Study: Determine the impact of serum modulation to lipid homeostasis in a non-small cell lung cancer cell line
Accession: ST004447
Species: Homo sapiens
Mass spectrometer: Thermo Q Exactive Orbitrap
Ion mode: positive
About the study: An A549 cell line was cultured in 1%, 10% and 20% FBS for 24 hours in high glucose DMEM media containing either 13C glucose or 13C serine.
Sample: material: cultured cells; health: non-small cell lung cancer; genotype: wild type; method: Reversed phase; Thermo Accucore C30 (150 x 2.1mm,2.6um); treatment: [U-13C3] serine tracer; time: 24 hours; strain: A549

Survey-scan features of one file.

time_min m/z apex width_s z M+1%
20.54 706.744 3.0e5 8 1 51
20.54 651.532 1.2e5 8 - -
20.56 360.323 2.4e5 161 - -
20.58 830.665 1.8e5 11 - -
20.59 823.667 2.4e5 13 1 49
20.59 367.321 1.3e5 6 - -
20.60 634.614 1.1e5 8 1 65
20.61 666.604 6.8e5 6 1 43
20.61 784.666 4.3e5 11 1 50
20.61 581.551 3.1e5 6 1 44
20.61 603.533 2.6e5 7 1 40
20.61 671.559 2.1e5 6 1 48
20.61 686.606 1.3e5 6 1 59
20.61 563.543 9.7e4 5 - -
20.62 664.624 3.6e5 6 1 51
20.62 598.577 2.9e5 10 1 44
20.62 856.680 2.1e5 19 1 67
20.62 915.265 1.9e5 6 2 178
20.62 646.614 1.9e5 5 1 44
20.62 826.670 1.8e5 22 - -
20.62 808.622 1.5e5 7 1 49
20.62 908.632 1.1e5 5 - -
20.62 726.625 1.1e5 10 - -
20.64 555.535 7.5e5 5 1 29
20.64 917.265 3.9e5 5 2 69
20.64 805.698 1.4e5 12 - -
20.64 733.554 1.3e5 61 - -
20.65 339.289 4.3e5 6 1 24
20.65 577.516 4.1e5 6 1 38
20.65 572.560 2.9e5 6 1 34
20.65 635.501 2.7e5 6 1 48
20.65 537.525 2.7e5 5 1 34
20.65 642.604 1.8e5 6 - -
20.65 668.619 1.8e5 7 1 63
20.65 1242.081 1.1e5 3 1 81
20.66 605.551 7.5e5 6 1 39
20.66 537.572 2.4e5 6 1 35
20.66 643.609 1.3e5 5 - -
20.66 1300.208 1.0e5 3 1 76
20.67 656.583 6.4e5 11 - -
20.67 994.329 2.0e5 6 1 97
20.67 700.730 2.0e5 6 1 44
20.67 1274.191 1.8e5 4 1 79
20.67 661.516 1.8e5 6 1 46
20.67 597.546 1.1e5 4 - -
20.67 1332.320 1.0e5 3 1 75
20.68 693.628 2.1e5 5 1 53
20.68 838.712 1.3e5 5 - -
20.68 661.538 9.3e4 17 - -
20.68 684.613 9.0e4 6 - -
20.69 800.654 3.5e5 23 - -
20.69 636.656 2.8e5 5 - -
20.69 676.648 2.3e5 6 - -
20.69 619.651 1.6e5 5 - -
20.69 882.695 8.8e4 11 - -
20.70 840.720 1.0e5 5 - -
20.72 577.566 2.9e5 19 1 41
20.72 828.649 2.7e5 8 1 66
20.73 1156.346 9.4e4 4 1 100
20.76 945.809 1.0e5 6 - -
20.77 940.854 1.5e5 6 1 56
20.77 801.656 1.4e5 20 - -
20.79 952.275 1.9e5 6 - -
20.79 878.664 9.5e4 6 1 80
20.80 952.775 3.7e5 5 2 156
20.80 794.687 3.2e5 6 - -
20.80 822.827 1.0e5 16 1 75
20.81 624.620 5.8e5 5 1 40
20.81 604.603 4.1e5 8 1 50
20.81 644.595 4.0e5 6 1 46
20.81 796.694 2.3e5 5 1 47
20.81 632.635 1.5e5 6 1 56
20.82 646.602 2.3e5 6 1 36
20.82 503.493 2.1e5 25 - -
20.82 830.659 1.3e5 12 - -
20.82 652.624 1.1e5 6 1 61
20.83 795.691 2.1e5 6 - -
20.83 674.644 1.2e5 6 1 62
20.86 802.634 2.7e5 17 - -
20.87 830.710 9.8e4 4 - -
20.88 863.697 1.7e5 11 1 53
20.88 876.684 1.3e5 19 - -
20.88 522.561 1.1e5 5 - -
20.90 620.577 1.7e5 6 1 52
20.91 846.685 2.6e5 14 - -
20.91 814.688 2.3e5 13 - -
20.91 938.838 1.4e5 7 1 72
20.91 733.555 1.2e5 5 - -
20.92 853.652 4.2e5 6 - -
20.92 852.648 4.1e5 6 - -
20.92 892.676 2.3e5 13 - -
20.92 918.692 1.5e5 11 1 46
20.92 876.635 8.9e4 5 - -
20.93 854.655 5.9e5 7 1 51
20.93 853.686 3.3e5 13 - -
20.94 896.710 6.6e5 20 1 59
20.94 776.653 3.3e5 11 1 43
20.94 803.637 1.7e5 18 - -
20.94 906.671 1.1e5 16 - -
20.94 838.182 1.0e5 6 - -
20.94 905.668 9.6e4 10 - -
20.95 670.610 6.9e5 6 1 48
20.95 652.651 2.0e5 5 - -
20.95 1068.347 2.0e5 6 1 100
20.95 866.661 1.8e5 12 1 61
20.95 355.368 1.2e5 260 - -
20.95 946.725 1.0e5 13 - -
20.95 847.676 9.8e4 8 - -
20.96 630.618 6.9e5 6 1 49
20.96 852.683 5.8e5 12 - -
20.96 989.783 5.2e5 6 2 131
20.96 778.801 2.3e5 9 - -
20.96 893.680 1.3e5 15 - -
20.96 762.600 1.1e5 15 - -
20.96 818.830 9.8e4 5 - -
20.97 840.691 6.3e5 10 1 16
20.97 989.282 2.7e5 5 - -
20.97 895.640 2.2e5 13 1 61
20.97 878.699 2.0e5 13 1 57
20.97 477.464 1.3e5 62 - -
20.97 922.660 1.3e5 13 - -
20.97 1231.365 1.0e5 5 1 86
20.98 637.624 1.4e5 3 1 65
20.98 779.804 1.0e5 11 - -
20.98 854.692 9.5e4 10 - -
20.98 839.185 8.9e4 8 - -
20.99 804.640 3.0e5 16 1 45
20.99 819.667 1.8e5 16 - -
20.99 628.587 1.4e5 5 - -
21.00 533.541 3.9e5 26 - -
21.00 662.644 1.5e5 5 - -
21.00 789.684 9.4e4 5 - -
21.02 818.664 3.5e5 19 - -
21.03 624.629 2.1e5 7 1 56
21.03 664.650 1.5e5 6 1 40
21.03 661.537 9.9e4 7 - -
21.04 656.582 5.6e5 8 1 50
21.04 822.673 3.3e5 20 - -
21.05 768.671 4.0e5 10 1 52
21.09 894.695 4.3e5 15 1 54
21.09 526.501 1.8e5 92 - -
21.09 534.544 1.5e5 25 - -
21.09 510.479 1.3e5 134 - -
21.10 823.676 1.7e5 19 - -
21.10 749.794 1.6e5 8 - -
21.12 1026.291 2.1e5 5 2 182
21.12 826.712 1.2e5 5 - -
21.12 908.791 8.8e4 6 - -
21.13 650.635 6.0e5 6 1 42
21.13 690.628 4.3e5 5 1 31
21.13 688.621 3.9e5 5 - -
21.13 689.625 2.8e5 5 - -
21.13 748.790 2.6e5 9 - -
21.13 621.628 1.9e5 6 1 38
21.14 556.531 7.8e5 6 1 31
21.14 638.636 3.7e5 5 1 34
21.14 618.618 2.0e5 9 1 63
21.14 283.263 1.9e5 8 - -
21.15 636.629 5.8e5 6 1 49
21.15 561.486 1.9e5 7 1 44
21.16 658.611 1.7e5 7 1 60
21.16 584.562 9.1e4 15 - -
21.17 1143.368 1.7e5 5 1 83
21.18 1142.367 1.4e5 5 - -
21.18 384.193 9.2e4 123 - -
21.19 812.698 5.0e5 8 - -
21.21 817.655 2.4e5 8 - -
21.22 820.725 2.1e5 14 - -
21.22 813.704 1.7e5 5 - -
21.22 329.157 1.2e5 87 - -
21.23 856.723 2.4e5 5 1 65
21.23 369.351 1.2e5 12 - -
21.23 586.519 9.5e4 5 - -
21.24 880.711 1.0e5 4 - -
21.25 1063.301 1.6e5 6 2 200
21.26 694.634 2.1e5 9 1 46
21.26 517.509 1.9e5 23 - -
21.27 634.650 1.8e5 6 1 47
21.27 859.697 8.8e4 30 - -
21.28 922.725 1.0e5 27 - -
21.30 341.305 3.2e5 8 - -
21.30 587.585 1.3e5 5 - -
21.30 689.569 1.2e5 8 - -
21.31 684.613 6.7e5 9 1 38
21.31 607.566 5.8e5 6 1 39
21.31 858.694 1.8e5 30 - -
21.31 856.679 1.5e5 8 1 67
21.31 934.881 9.6e4 8 - -
21.32 668.619 5.0e5 9 1 40
21.33 678.667 3.6e5 6 1 39
21.33 676.660 3.2e5 7 1 68
21.33 605.548 3.0e5 6 1 47
21.33 313.274 2.2e5 6 - -
21.33 673.574 1.5e5 10 - -
21.33 700.648 1.4e5 6 - -
21.33 565.557 1.4e5 5 - -
21.33 864.874 1.2e5 11 1 44
21.34 583.566 4.7e5 6 1 35
21.34 600.593 2.4e5 6 1 36
21.34 658.650 1.4e5 5 1 54
21.34 698.643 1.0e5 11 - -
21.34 369.336 9.0e4 5 - -
21.35 884.710 1.6e5 22 1 75
21.35 608.634 1.4e5 7 1 46
21.38 1100.811 3.7e5 5 2 160
21.38 1100.313 1.5e5 5 - -
21.38 1216.386 1.2e5 6 - -
21.38 1380.400 9.1e4 5 1 69
21.39 1217.388 1.5e5 5 1 99
21.39 840.729 1.4e5 6 - -
21.39 551.483 1.0e5 156 - -
21.39 842.738 9.0e4 5 - -
21.40 829.716 5.0e5 16 1 59
21.40 1359.362 8.7e4 5 - -
21.41 788.894 1.0e5 5 - -
21.43 854.651 1.2e5 7 - -
21.44 832.670 6.2e5 7 1 43
21.44 830.663 4.5e5 8 1 65
21.44 832.725 1.3e5 16 - -
21.45 697.708 1.3e5 5 - -
21.45 854.699 1.2e5 24 1 58
21.45 572.523 1.0e5 18 - -
21.45 695.702 9.9e4 5 - -
21.45 616.630 9.4e4 5 - -
21.46 605.598 2.1e5 19 - -
21.46 688.600 1.2e5 5 1 56
21.46 614.624 1.0e5 5 - -
21.49 1141.317 1.7e5 6 - -
21.49 1137.319 1.5e5 6 - -
21.49 606.601 9.9e4 20 - -
21.50 820.847 1.6e5 9 1 70
21.50 1141.818 1.1e5 5 - -
21.51 880.678 1.0e5 6 - -
21.51 881.681 8.9e4 4 - -
21.52 1137.820 3.2e5 6 2 180
21.53 737.572 1.7e5 6 1 56
21.53 882.685 1.0e5 6 - -
21.56 737.551 4.5e5 7 1 40
21.56 702.594 2.4e5 6 1 37
21.56 716.622 2.3e5 6 1 48
21.56 800.715 1.2e5 7 1 47
21.56 554.551 1.1e5 10 - -
21.57 729.676 9.7e4 3 - -
21.58 733.553 1.2e5 23 - -
21.58 676.660 1.2e5 5 - -
21.58 1290.404 1.1e5 6 1 110
21.58 677.663 1.1e5 8 1 59
21.60 591.564 1.0e5 94 - -
21.61 801.657 9.2e4 9 - -
21.62 796.702 4.7e5 8 1 46
21.62 1174.328 1.6e5 5 2 183
21.65 554.533 1.8e5 116 - -
21.66 652.662 3.0e5 6 1 60
21.66 790.837 1.9e5 10 1 70
21.67 654.666 4.1e5 5 1 37
21.67 1390.974 1.0e5 12 1 80
21.69 537.506 3.2e5 129 1 35
21.69 967.819 8.8e4 16 - -
21.73 846.741 1.2e5 19 - -
21.74 844.735 2.7e5 16 - -
21.75 1211.339 1.1e5 4 2 235
21.76 505.496 1.2e5 62 - -
21.76 688.648 1.0e5 5 - -
21.76 686.642 8.9e4 5 1 70
21.77 666.667 3.1e5 6 1 41
21.77 664.660 2.6e5 5 1 68
21.77 646.649 1.1e5 5 1 58
21.77 1018.770 1.0e5 16 1 60
21.78 397.237 9.3e4 204 - -
21.78 1364.424 8.8e4 4 1 125
21.79 845.738 2.7e5 17 - -
21.79 830.699 2.0e5 23 1 49
21.79 531.525 1.6e5 19 - -
21.79 804.684 9.8e4 21 - -
21.81 948.741 9.2e4 25 - -
21.82 843.731 4.7e5 18 - -
21.82 696.650 3.7e5 7 1 52
21.83 612.592 9.4e4 19 - -
21.84 722.665 3.9e5 8 1 42
21.84 589.517 3.8e5 7 1 38
21.84 311.294 2.1e5 8 - -
21.84 283.263 1.8e5 8 - -
21.84 727.621 1.5e5 8 1 47
21.84 1016.769 1.1e5 5 1 84
21.86 1248.349 1.3e5 4 2 197
21.87 847.698 2.6e5 18 - -
21.87 1042.785 1.2e5 5 1 66
21.88 561.573 2.4e5 26 - -
21.88 369.351 1.3e5 15 - -
21.88 812.655 1.0e5 5 - -
21.89 271.115 1.1e5 163 - -
21.90 940.739 7.8e5 6 1 67
21.90 846.694 4.4e5 23 - -
21.90 874.717 2.3e5 32 - -
21.90 971.710 1.3e5 9 - -
21.91 922.726 4.3e5 20 - -
21.91 717.600 1.2e5 8 - -
21.91 562.577 9.5e4 26 - -
21.91 945.692 9.2e4 5 - -
21.92 891.727 8.8e4 9 - -
21.94 972.712 1.0e5 7 - -
21.95 670.634 1.5e5 8 - -
21.96 865.711 9.3e4 23 - -
21.97 923.729 2.2e5 23 1 44
21.97 890.723 1.4e5 12 - -
21.97 903.661 1.2e5 5 1 67
21.98 887.688 5.0e5 5 1 63
21.98 862.895 1.0e5 15 1 62
21.98 671.637 9.5e4 6 - -
21.99 636.665 3.4e5 5 1 42
21.99 1285.357 1.0e5 5 2 204
22.01 992.769 5.1e5 6 1 71
22.01 600.557 1.0e5 29 - -
22.02 842.724 3.3e5 5 - -
22.04 858.694 1.9e5 9 1 54
22.05 1018.785 1.8e5 8 1 81
22.07 700.657 1.1e5 6 1 70
22.09 680.682 4.1e5 6 1 38
22.09 678.675 3.6e5 6 1 60
22.09 702.663 1.4e5 5 1 53
22.09 662.671 1.3e5 6 - -
22.09 660.664 1.1e5 6 - -
22.09 549.416 1.0e5 32 - -
22.09 916.738 4.6e5 8 1 63
22.09 1046.802 9.3e4 21 - -
22.10 1322.868 1.7e5 6 2 197
22.11 947.708 2.1e5 6 1 59
22.13 973.725 1.9e5 15 - -
22.14 545.540 1.2e5 21 - -
22.15 752.620 2.4e5 6 - -
22.15 522.560 1.0e5 5 - -
22.16 486.456 5.6e5 6 1 27
22.16 500.472 4.9e5 6 1 29
22.16 974.728 1.2e5 15 - -
22.17 785.738 5.8e5 6 1 57
22.17 778.636 5.0e5 6 1 47
22.17 730.685 2.6e5 5 - -
22.17 832.884 1.6e5 9 1 63
22.18 756.701 5.8e5 6 - -
22.18 753.624 1.1e5 5 - -
22.19 980.769 2.0e5 6 1 80
22.19 633.629 1.6e5 17 1 40
22.19 845.661 9.9e4 5 - -
22.20 871.677 2.2e5 9 1 57
22.20 726.660 9.0e4 18 - -
22.22 818.723 8.9e4 6 - -
22.25 995.789 7.0e5 9 - -
22.25 844.738 2.7e5 6 1 69
22.25 1044.801 1.4e5 15 1 70
22.25 1359.378 9.5e4 5 2 245
22.26 897.694 2.3e5 12 1 52
22.27 971.774 2.3e5 14 - -
22.28 886.725 1.4e5 31 - -
22.28 724.717 9.4e4 9 - -
22.30 742.692 1.1e5 6 1 50
22.32 947.707 1.1e5 5 1 60
22.32 887.729 8.7e4 28 - -
22.33 923.707 1.6e5 10 - -
22.34 768.707 2.0e5 10 1 59
22.34 1396.887 1.0e5 5 2 156
22.37 1020.801 3.1e5 14 1 75
22.39 794.721 1.1e5 13 1 54
22.41 393.297 9.1e4 125 - -
22.43 982.784 2.5e5 7 1 74
22.45 750.696 4.1e5 6 1 47
22.45 847.677 1.2e5 9 - -
22.46 755.652 1.2e5 7 1 56
22.46 614.572 9.1e4 41 - -
22.47 745.707 3.9e5 5 1 41
22.47 956.770 1.8e5 12 1 79
22.47 904.942 8.7e4 6 1 77
22.48 1046.816 2.4e5 6 1 77
22.48 565.538 2.2e5 98 1 40
22.48 1015.714 2.1e5 6 1 59
22.48 533.528 1.1e5 35 - -
22.48 855.726 9.1e4 4 - -
22.48 383.330 8.8e4 12 - -
22.49 999.740 5.3e5 6 1 74
22.50 880.739 4.4e5 9 1 68
22.51 973.725 5.9e5 6 1 68
22.51 906.754 5.1e5 11 1 61
22.51 989.698 2.5e5 6 1 65
22.51 947.776 1.8e5 8 - -
22.51 771.646 9.6e4 10 - -
22.52 766.691 6.8e5 9 1 47
22.52 854.723 1.4e5 7 - -
22.52 926.757 1.3e5 29 - -
22.53 924.712 1.0e5 8 - -
22.54 311.294 2.0e5 7 - -
22.54 745.631 1.6e5 8 1 44
22.54 582.563 1.5e5 165 - -
22.54 797.663 1.5e5 13 1 48
22.56 617.547 1.8e5 6 1 42
22.56 1008.801 1.2e5 5 1 67
22.56 871.744 1.1e5 13 - -
22.58 932.769 2.7e5 16 1 69
22.58 874.697 1.3e5 18 - -
22.58 823.678 1.3e5 27 1 52
22.60 818.723 7.8e5 26 1 53
22.60 628.374 1.1e5 5 - -
